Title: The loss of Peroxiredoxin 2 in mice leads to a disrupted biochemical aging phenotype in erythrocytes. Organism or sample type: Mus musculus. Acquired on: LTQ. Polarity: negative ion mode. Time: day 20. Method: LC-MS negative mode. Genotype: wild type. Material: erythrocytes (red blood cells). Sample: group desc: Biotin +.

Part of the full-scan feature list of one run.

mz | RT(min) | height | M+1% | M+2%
372.3 | 5.23 | 6.3e3 | - | -
478.3 | 5.23 | 5.1e3 | - | -
310.5 | 5.23 | 3.8e3 | - | -
495.5 | 5.23 | 3.2e3 | - | -
422.3 | 5.23 | 2.3e3 | - | -
849.2 | 5.23 | 1.7e3 | - | -
500.4 | 5.23 | 1.6e3 | - | -
734.4 | 5.23 | 1.5e3 | - | -
821.6 | 5.23 | 1.4e3 | - | -
639.6 | 5.23 | 1.2e3 | - | -
322.4 | 5.24 | 1.3e4 | - | -
369.4 | 5.24 | 8.6e3 | - | -
644.2 | 5.24 | 8.4e3 | - | -
408.2 | 5.24 | 5.8e3 | - | -
438.2 | 5.24 | 5.4e3 | - | -
212.3 | 5.24 | 5.1e3 | - | -
791.2 | 5.24 | 4.0e3 | - | -
511.4 | 5.24 | 3.9e3 | 35 | -
834.2 | 5.24 | 3.9e3 | - | -
479.2 | 5.24 | 3.9e3 | - | -
525.2 | 5.24 | 3.7e3 | - | -
654.3 | 5.24 | 3.6e3 | - | -
759.7 | 5.24 | 3.1e3 | - | -
168.2 | 5.24 | 3.1e3 | - | -
428.4 | 5.24 | 2.7e3 | - | -
202.2 | 5.24 | 2.4e3 | - | -
629.9 | 5.24 | 2.2e3 | - | -
650.0 | 5.24 | 1.8e3 | - | -
262.2 | 5.25 | 1.3e4 | - | -
485.8 | 5.25 | 1.0e4 | - | -
268.6 | 5.25 | 1.0e4 | - | -
760.4 | 5.25 | 8.2e3 | - | -
261.3 | 5.25 | 6.2e3 | - | -
794.1 | 5.25 | 5.1e3 | - | -
480.2 | 5.25 | 3.9e3 | - | -
530.1 | 5.25 | 3.8e3 | - | -
450.1 | 5.25 | 3.3e3 | - | -
746.1 | 5.25 | 2.7e3 | 63 | -
782.6 | 5.25 | 2.6e3 | - | -
436.3 | 5.25 | 2.2e3 | - | -
224.2 | 5.25 | 2.1e3 | - | -
514.3 | 5.25 | 1.9e3 | - | -
688.5 | 5.25 | 1.7e3 | - | -
653.5 | 5.25 | 1.7e3 | - | -
417.2 | 5.25 | 1.2e4 | - | -
415.1 | 5.25 | 1.1e4 | - | -
440.9 | 5.25 | 7.0e3 | - | -
418.2 | 5.25 | 6.8e3 | - | -
761.6 | 5.25 | 6.5e3 | - | -
321.4 | 5.25 | 5.6e3 | - | -
559.5 | 5.25 | 4.7e3 | - | -
430.4 | 5.25 | 4.5e3 | - | -
374.2 | 5.25 | 4.1e3 | - | -
484.4 | 5.25 | 3.8e3 | - | -
848.0 | 5.25 | 3.7e3 | - | -
519.3 | 5.25 | 3.0e3 | - | -
366.5 | 5.25 | 2.9e3 | - | -
482.4 | 5.25 | 2.9e3 | - | -
504.5 | 5.25 | 1.9e3 | - | -
740.1 | 5.25 | 1.5e3 | - | -
832.5 | 5.26 | 6.8e3 | - | -
425.3 | 5.26 | 5.0e3 | - | -
470.7 | 5.26 | 4.2e3 | - | -
465.9 | 5.26 | 3.7e3 | - | -
324.4 | 5.26 | 3.5e3 | - | -
429.3 | 5.26 | 3.1e3 | - | -
556.3 | 5.26 | 2.4e3 | - | -
532.4 | 5.26 | 2.0e3 | - | -
691.3 | 5.26 | 1.7e3 | - | -
307.2 | 5.27 | 1.1e4 | - | -
533.4 | 5.27 | 8.7e3 | - | -
197.2 | 5.27 | 7.4e3 | - | -
730.5 | 5.27 | 7.3e3 | 52 | -
228.3 | 5.27 | 6.1e3 | - | -
793.1 | 5.27 | 5.1e3 | - | -
452.2 | 5.27 | 4.0e3 | - | -
361.1 | 5.27 | 3.5e3 | - | -
232.2 | 5.27 | 3.0e3 | - | -
684.7 | 5.27 | 2.9e3 | - | -
208.2 | 5.28 | 7.7e3 | - | -
239.3 | 5.28 | 5.9e3 | - | -
248.3 | 5.28 | 5.4e3 | - | -
308.2 | 5.28 | 4.5e3 | - | -
529.4 | 5.28 | 4.3e3 | - | -
551.2 | 5.28 | 2.7e3 | - | -
527.6 | 5.28 | 6.8e3 | - | -
144.3 | 5.28 | 6.1e3 | - | -
481.4 | 5.28 | 5.0e3 | - | -
244.0 | 5.28 | 4.2e3 | - | -
752.7 | 5.28 | 3.9e3 | - | -
193.2 | 5.28 | 3.9e3 | - | -
875.5 | 5.28 | 3.3e3 | - | -
578.9 | 5.28 | 3.3e3 | - | -
204.2 | 5.28 | 2.5e3 | - | -
674.4 | 5.28 | 2.1e3 | - | -
291.2 | 5.29 | 1.3e4 | - | -
156.3 | 5.29 | 1.3e4 | - | -
309.4 | 5.29 | 1.3e4 | - | -
393.1 | 5.29 | 1.2e4 | 41 | -
766.4 | 5.29 | 1.1e4 | - | -
502.4 | 5.29 | 1.1e4 | - | -
436.9 | 5.29 | 1.1e4 | - | -
483.5 | 5.29 | 1.1e4 | - | -
389.4 | 5.29 | 1.0e4 | - | -
264.3 | 5.29 | 1.0e4 | - | -
128.2 | 5.29 | 1.0e4 | - | -
495.1 | 5.29 | 9.9e3 | - | -
237.5 | 5.29 | 9.7e3 | - | -
245.2 | 5.29 | 7.9e3 | - | -
335.3 | 5.29 | 7.8e3 | - | -
477.4 | 5.29 | 7.4e3 | - | -
203.1 | 5.29 | 7.4e3 | - | -
130.2 | 5.29 | 6.8e3 | - | -
247.1 | 5.29 | 6.8e3 | - | -
640.9 | 5.29 | 6.7e3 | - | -
848.8 | 5.29 | 6.4e3 | - | -
491.6 | 5.29 | 6.1e3 | - | -
126.2 | 5.29 | 5.3e3 | - | -
451.4 | 5.29 | 5.1e3 | - | -
530.5 | 5.29 | 4.9e3 | - | -
655.0 | 5.29 | 4.6e3 | - | -
521.2 | 5.29 | 3.9e3 | - | -
656.4 | 5.29 | 3.6e3 | - | -
536.7 | 5.30 | 1.3e4 | - | -
547.4 | 5.30 | 1.3e4 | - | -
859.6 | 5.30 | 1.2e4 | - | -
370.1 | 5.30 | 1.1e4 | - | -
834.5 | 5.30 | 9.4e3 | - | -
861.6 | 5.30 | 9.3e3 | - | -
622.3 | 5.30 | 8.7e3 | - | -
628.4 | 5.30 | 7.6e3 | - | -
526.5 | 5.30 | 7.3e3 | - | -
820.4 | 5.30 | 7.1e3 | - | -
435.3 | 5.30 | 7.0e3 | - | -
362.3 | 5.30 | 6.9e3 | - | -
196.1 | 5.30 | 6.7e3 | - | -
750.5 | 5.30 | 6.7e3 | - | -
139.2 | 5.30 | 6.6e3 | - | -
178.0 | 5.30 | 6.5e3 | - | -
176.1 | 5.30 | 6.0e3 | - | -
302.0 | 5.30 | 5.5e3 | - | -
377.2 | 5.30 | 4.6e3 | - | -
467.4 | 5.30 | 3.8e3 | - | -
668.5 | 5.30 | 3.4e3 | - | -
575.5 | 5.30 | 2.1e3 | - | -
501.2 | 5.30 | 9.7e3 | - | -
220.3 | 5.30 | 6.8e3 | - | -
420.6 | 5.30 | 6.7e3 | - | -
497.0 | 5.30 | 6.1e3 | - | -
490.3 | 5.30 | 5.9e3 | - | -
710.0 | 5.30 | 5.3e3 | - | -
536.0 | 5.30 | 4.3e3 | - | -
789.5 | 5.30 | 4.1e3 | - | -
218.2 | 5.30 | 4.1e3 | - | -
659.2 | 5.30 | 3.8e3 | - | -
774.4 | 5.30 | 3.0e3 | - | -
682.7 | 5.30 | 3.0e3 | - | -
263.2 | 5.31 | 4.9e3 | - | -
415.3 | 5.31 | 4.7e3 | - | -
432.2 | 5.31 | 4.5e3 | - | -
480.6 | 5.31 | 4.3e3 | - | -
401.0 | 5.31 | 4.2e3 | - | -
499.2 | 5.31 | 3.4e3 | - | -
411.4 | 5.32 | 1.2e4 | - | -
833.5 | 5.32 | 1.2e4 | - | -
455.4 | 5.32 | 1.1e4 | - | -
413.2 | 5.32 | 1.1e4 | - | -
275.2 | 5.32 | 9.9e3 | - | -
285.3 | 5.32 | 9.2e3 | - | -
429.4 | 5.32 | 7.3e3 | 46 | -
419.4 | 5.32 | 5.0e3 | - | -
432.7 | 5.32 | 4.9e3 | - | -
100.2 | 5.32 | 3.3e3 | - | -
518.4 | 5.32 | 3.1e3 | - | -
563.9 | 5.32 | 2.2e3 | - | -
475.3 | 5.32 | 1.2e4 | - | -
384.2 | 5.32 | 1.2e4 | - | -
364.1 | 5.32 | 1.1e4 | - | -
365.2 | 5.32 | 8.3e3 | - | -
388.2 | 5.32 | 6.6e3 | - | -
350.3 | 5.32 | 5.6e3 | - | -
394.0 | 5.32 | 5.4e3 | - | -
370.6 | 5.32 | 5.2e3 | - | -
534.9 | 5.32 | 2.7e3 | - | -
284.3 | 5.33 | 1.0e4 | - | -
266.4 | 5.33 | 7.5e3 | - | -
120.2 | 5.33 | 5.6e3 | - | -
643.5 | 5.33 | 5.0e3 | - | -
587.3 | 5.33 | 3.1e3 | - | -
485.2 | 5.33 | 3.0e3 | - | -
375.2 | 5.34 | 1.1e4 | - | -
642.2 | 5.34 | 7.2e3 | - | -
210.2 | 5.34 | 5.7e3 | - | -
570.5 | 5.34 | 4.1e3 | - | -
846.9 | 5.34 | 3.4e3 | - | -
566.5 | 5.34 | 3.4e3 | - | -
837.5 | 5.34 | 3.0e3 | - | -
640.5 | 5.34 | 2.8e3 | - | -
780.5 | 5.34 | 1.3e4 | - | -
599.0 | 5.34 | 1.2e4 | 56 | -
